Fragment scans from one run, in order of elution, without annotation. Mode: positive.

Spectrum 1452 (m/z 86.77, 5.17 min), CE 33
peaks = {56.96: 1, 68.95: 4, 86.80: 999}

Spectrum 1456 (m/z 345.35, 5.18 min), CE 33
peaks = {142.17: 26, 195.30: 29, 219.25: 31, 247.26: 180, 248.27: 47, 261.19: 29, 271.31: 43, 284.40: 39, 291.19: 24, 299.04: 28, 303.24: 54, 304.55: 25, 309.18: 105, 310.35: 22, 312.30: 40, 313.21: 75, 314.28: 33, 326.54: 237, 327.30: 999, 328.30: 191}

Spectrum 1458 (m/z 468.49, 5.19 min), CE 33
peaks = {311.43: 243, 312.47: 43, 328.35: 98, 367.25: 23, 368.40: 999, 369.45: 228, 381.35: 86, 412.38: 43}

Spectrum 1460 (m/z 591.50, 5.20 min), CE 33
peaks = {165.01: 131, 179.16: 42, 205.22: 78, 261.20: 41, 279.21: 67, 302.58: 81, 409.60: 87, 427.12: 48, 428.54: 999, 429.54: 895, 430.70: 74, 440.19: 39, 444.70: 51, 486.15: 45, 499.54: 48, 505.43: 190, 506.51: 100, 507.60: 50, 517.26: 68, 528.35: 40, 531.98: 40, 534.78: 93, 545.99: 49, 549.41: 47, 552.78: 57, 555.16: 152, 572.39: 52, 573.08: 100}

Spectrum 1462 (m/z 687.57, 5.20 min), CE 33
peaks = {227.08: 24, 381.34: 63, 395.34: 33, 483.33: 999, 484.42: 213}

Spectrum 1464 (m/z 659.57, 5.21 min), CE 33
peaks = {395.30: 63, 497.45: 999, 498.42: 229, 557.35: 25}

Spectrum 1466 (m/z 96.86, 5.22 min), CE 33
peaks = {68.94: 11, 96.99: 999}

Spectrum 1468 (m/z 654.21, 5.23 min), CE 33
peaks = {253.13: 104, 354.31: 35, 355.07: 187, 456.42: 120, 457.09: 999, 492.29: 34}

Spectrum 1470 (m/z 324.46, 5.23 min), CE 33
peaks = {100.13: 231, 113.05: 78, 128.02: 36, 207.24: 33, 219.25: 28, 220.23: 40, 221.36: 100, 225.37: 29, 235.38: 39, 239.26: 49, 243.40: 43, 244.29: 54, 245.24: 32, 250.22: 44, 258.33: 48, 259.33: 37, 261.41: 63, 262.34: 70, 263.40: 31, 278.44: 31, 280.43: 86, 286.41: 67, 287.53: 237, 288.38: 146, 304.38: 34, 305.43: 334, 306.39: 999, 307.31: 105}

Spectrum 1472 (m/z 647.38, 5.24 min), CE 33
peaks = {306.34: 29, 323.64: 128, 324.46: 999, 325.45: 28}

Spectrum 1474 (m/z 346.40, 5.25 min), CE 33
peaks = {118.85: 86, 129.00: 133, 177.13: 220, 189.21: 137, 229.49: 148, 242.81: 173, 270.33: 134, 275.38: 289, 279.15: 248, 287.34: 79, 301.39: 113, 302.92: 188, 309.38: 924, 311.42: 401, 327.55: 976, 328.44: 999, 329.52: 251, 331.04: 268, 346.46: 779}

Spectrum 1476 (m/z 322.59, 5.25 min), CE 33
peaks = {98.90: 77, 99.97: 186, 112.98: 56, 206.25: 32, 219.37: 39, 220.30: 85, 221.36: 38, 238.23: 37, 242.25: 31, 243.31: 79, 244.18: 36, 246.21: 38, 249.38: 33, 257.35: 32, 258.38: 32, 260.31: 64, 261.34: 73, 262.48: 53, 276.27: 37, 277.28: 34, 279.25: 63, 280.34: 32, 285.18: 81, 286.28: 210, 287.36: 234, 303.60: 94, 304.43: 321, 305.40: 999}

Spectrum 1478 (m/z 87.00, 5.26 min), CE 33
peaks = {68.98: 3, 69.89: 1, 86.80: 999}

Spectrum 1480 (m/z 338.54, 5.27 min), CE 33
peaks = {111.10: 21, 121.07: 21, 123.09: 27, 128.00: 27, 135.13: 34, 142.19: 32, 149.13: 51, 156.06: 27, 163.11: 52, 170.14: 35, 177.09: 28, 184.19: 47, 191.15: 36, 198.25: 43, 212.19: 45, 219.10: 27, 226.33: 58, 233.34: 26, 240.25: 64, 247.31: 26, 254.35: 61, 268.33: 70, 282.37: 50, 303.41: 628, 304.34: 143, 321.39: 999, 322.56: 153}

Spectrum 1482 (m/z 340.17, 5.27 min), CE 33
peaks = {135.12: 27, 149.07: 28, 177.15: 52, 184.20: 26, 185.29: 32, 195.29: 31, 199.27: 25, 203.11: 45, 213.03: 33, 221.13: 29, 226.36: 30, 227.28: 35, 241.30: 66, 243.26: 102, 255.28: 36, 261.21: 164, 269.31: 94, 283.44: 54, 286.68: 46, 287.31: 263, 303.30: 28, 304.32: 640, 305.32: 106, 312.32: 161, 313.32: 25, 321.80: 294, 322.46: 999, 323.44: 86}

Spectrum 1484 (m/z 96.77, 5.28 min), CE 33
peaks = {95.81: 999, 96.90: 245}

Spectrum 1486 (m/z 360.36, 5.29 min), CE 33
peaks = {163.07: 121, 297.36: 32, 341.60: 59, 343.00: 999}

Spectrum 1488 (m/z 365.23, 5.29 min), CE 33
peaks = {163.12: 20, 226.77: 21, 243.16: 999, 244.17: 74, 283.50: 22, 315.12: 36, 319.28: 39, 320.20: 22, 332.43: 20, 333.38: 58, 334.12: 22, 346.32: 35, 347.34: 42}

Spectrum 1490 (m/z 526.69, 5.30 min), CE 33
peaks = {270.38: 999, 271.35: 141, 283.28: 944, 284.38: 141, 288.49: 25, 298.45: 28}

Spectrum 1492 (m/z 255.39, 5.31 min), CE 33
peaks = {130.02: 999, 131.13: 66, 156.10: 124}

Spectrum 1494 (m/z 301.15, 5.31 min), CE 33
peaks = {171.04: 63, 188.94: 25, 245.14: 999, 246.17: 97, 255.36: 282, 256.27: 24, 282.44: 34, 283.22: 77}

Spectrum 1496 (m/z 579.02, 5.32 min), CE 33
peaks = {301.18: 999}

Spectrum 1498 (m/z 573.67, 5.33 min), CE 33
peaks = {293.25: 197, 294.36: 268, 295.14: 628, 301.17: 636, 302.08: 286, 331.14: 267, 360.35: 222, 383.52: 389, 399.96: 280, 416.03: 277, 437.22: 314, 446.44: 178, 503.70: 255, 504.52: 300, 505.41: 429, 506.33: 261, 510.63: 167, 525.41: 175, 526.58: 999, 527.29: 199, 529.66: 202, 538.61: 190, 540.74: 190, 542.02: 301, 553.10: 169, 554.12: 195, 555.52: 662, 556.62: 427}

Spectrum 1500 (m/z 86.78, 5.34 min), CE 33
peaks = {54.95: 1, 56.96: 1, 57.92: 1, 58.95: 1, 68.97: 2, 71.98: 1, 86.83: 999}

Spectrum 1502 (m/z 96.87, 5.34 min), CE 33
peaks = {95.89: 999, 96.87: 306}

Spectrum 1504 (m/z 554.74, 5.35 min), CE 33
peaks = {270.45: 981, 271.42: 135, 283.35: 384, 284.32: 65, 288.37: 31, 298.40: 563, 299.39: 83, 311.47: 999, 312.55: 186, 316.59: 20}

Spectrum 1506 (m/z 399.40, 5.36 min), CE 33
peaks = {199.09: 293, 299.11: 999, 300.16: 56}

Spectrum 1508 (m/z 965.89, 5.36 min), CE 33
peaks = {405.44: 25, 519.53: 75, 525.54: 30, 681.57: 999, 682.56: 250, 687.57: 398, 688.56: 114, 803.79: 78, 804.88: 33}

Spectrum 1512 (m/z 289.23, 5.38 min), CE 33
peaks = {123.10: 22, 133.00: 26, 135.02: 31, 147.14: 25, 149.21: 21, 161.16: 25, 163.05: 20, 175.04: 21, 189.18: 21, 191.30: 31, 201.16: 29, 215.20: 48, 229.23: 33, 231.33: 162, 245.36: 44, 271.28: 999}

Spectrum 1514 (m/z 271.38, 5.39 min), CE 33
peaks = {95.05: 92, 105.05: 63, 107.02: 53, 109.04: 133, 119.00: 197, 121.07: 136, 123.08: 137, 133.05: 230, 135.16: 157, 145.13: 112, 147.08: 362, 149.12: 208, 159.01: 262, 161.11: 309, 163.06: 212, 173.11: 305, 175.08: 258, 177.18: 363, 187.18: 583, 188.27: 47, 189.31: 243, 191.26: 46, 201.13: 627, 202.18: 50, 215.18: 999, 216.25: 73, 229.14: 488, 243.17: 169}

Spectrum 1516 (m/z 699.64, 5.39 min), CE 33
peaks = {365.23: 53, 421.36: 30, 537.51: 999, 538.53: 240}

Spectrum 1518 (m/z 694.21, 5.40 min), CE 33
peaks = {243.29: 124, 261.33: 132, 335.23: 169, 352.88: 187, 353.49: 902, 387.57: 132, 437.58: 111, 451.58: 107, 461.41: 134, 469.17: 170, 479.52: 141, 483.46: 116, 497.27: 714, 499.71: 162, 511.55: 121, 513.58: 182, 514.94: 315, 593.54: 198, 625.40: 343, 645.85: 103, 659.54: 566, 661.51: 231, 662.71: 245, 663.76: 999, 665.86: 126, 675.35: 311, 676.20: 115, 677.34: 211}

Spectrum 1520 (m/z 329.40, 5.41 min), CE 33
peaks = {272.96: 27, 311.33: 999, 312.39: 153}

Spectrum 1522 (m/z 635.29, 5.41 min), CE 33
peaks = {329.31: 999, 335.35: 34, 336.43: 58, 337.40: 46, 338.40: 60, 339.53: 27, 498.75: 20, 598.73: 111, 599.71: 52, 616.60: 753, 617.67: 307, 618.65: 70}

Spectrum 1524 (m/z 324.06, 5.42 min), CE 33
peaks = {100.00: 275, 113.00: 99, 186.97: 56, 191.29: 44, 204.20: 46, 207.26: 77, 221.25: 60, 235.34: 101, 239.29: 53, 243.63: 43, 249.66: 78, 250.69: 46, 258.33: 53, 261.29: 46, 262.34: 56, 267.38: 54, 278.44: 92, 280.29: 67, 286.58: 43, 287.41: 199, 288.34: 272, 289.36: 75, 290.99: 176, 304.59: 79, 305.35: 405, 306.33: 999, 307.21: 141, 308.85: 47}

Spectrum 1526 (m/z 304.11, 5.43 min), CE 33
peaks = {111.07: 23, 199.10: 244, 271.19: 25, 286.29: 172, 286.99: 999}

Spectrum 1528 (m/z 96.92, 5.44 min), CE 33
peaks = {95.86: 999, 96.81: 278}

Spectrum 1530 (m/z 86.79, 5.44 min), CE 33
peaks = {54.96: 1, 86.84: 999}

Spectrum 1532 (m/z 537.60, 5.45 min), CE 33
peaks = {184.99: 211, 203.02: 939, 204.08: 69, 259.08: 999, 260.32: 111, 281.05: 290, 282.10: 128, 283.15: 54, 298.94: 201, 357.53: 37, 373.54: 34, 374.38: 50, 375.40: 670, 376.36: 145, 429.49: 59, 481.56: 117, 483.86: 39, 493.70: 47, 499.70: 68, 503.05: 327, 504.10: 205, 506.00: 38, 506.72: 64, 509.65: 37, 519.16: 816, 520.24: 294, 521.05: 122, 522.51: 36}

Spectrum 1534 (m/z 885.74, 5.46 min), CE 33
peaks = {547.54: 558, 548.46: 169, 575.43: 31, 579.46: 51, 606.93: 170, 607.56: 999, 608.49: 258, 748.50: 29, 853.72: 39, 857.85: 160, 858.92: 87}

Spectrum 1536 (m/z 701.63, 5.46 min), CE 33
peaks = {365.30: 54, 421.42: 26, 429.33: 25, 539.57: 999, 540.57: 273, 682.80: 35, 683.49: 248, 684.65: 35}

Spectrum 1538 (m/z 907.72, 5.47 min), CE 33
peaks = {553.46: 999, 554.46: 302, 597.24: 25, 628.28: 29, 629.44: 173, 630.54: 42}

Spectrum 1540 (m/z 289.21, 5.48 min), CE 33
peaks = {94.90: 23, 108.94: 22, 111.03: 20, 119.07: 25, 123.12: 36, 133.00: 52, 134.96: 51, 137.00: 22, 147.10: 32, 149.07: 26, 161.22: 49, 163.16: 22, 165.07: 29, 175.11: 30, 177.09: 25, 179.22: 35, 187.13: 22, 201.28: 49, 203.31: 36, 205.11: 33, 215.10: 83, 229.23: 34, 231.24: 192, 233.19: 43, 245.29: 87, 271.23: 999}

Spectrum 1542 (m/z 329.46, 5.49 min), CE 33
peaks = {174.72: 22, 186.99: 60, 215.04: 22, 255.18: 38, 282.48: 78, 283.49: 55, 293.41: 31, 296.70: 30, 310.62: 226, 311.45: 999, 312.33: 245}

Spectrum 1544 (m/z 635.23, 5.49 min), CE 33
peaks = {329.37: 999, 616.58: 21}

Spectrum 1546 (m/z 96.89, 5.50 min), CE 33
peaks = {95.74: 999, 96.86: 177}

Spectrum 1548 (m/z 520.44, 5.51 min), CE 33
peaks = {184.10: 999, 185.10: 21, 502.47: 646, 503.57: 74}

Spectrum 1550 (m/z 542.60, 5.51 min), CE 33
peaks = {359.39: 23, 483.39: 999, 484.49: 222}

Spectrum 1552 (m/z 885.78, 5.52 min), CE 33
peaks = {547.54: 485, 548.56: 149, 575.55: 29, 579.54: 48, 607.43: 999, 608.44: 286, 857.90: 164, 858.92: 70}

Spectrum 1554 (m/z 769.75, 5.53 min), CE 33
peaks = {491.37: 999, 492.41: 201, 519.53: 437, 520.61: 84}

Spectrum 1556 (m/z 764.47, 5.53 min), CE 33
peaks = {307.29: 39, 335.45: 62, 475.54: 24, 493.73: 44, 515.59: 20, 567.65: 167, 585.61: 999, 729.46: 45}

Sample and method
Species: Nicotiana tabacum
This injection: strain: White Burley; method: LC-MS positive ion mode, Thermo LTQ; material: leaf
Project: M-CMV infected Nicotiana tabacum
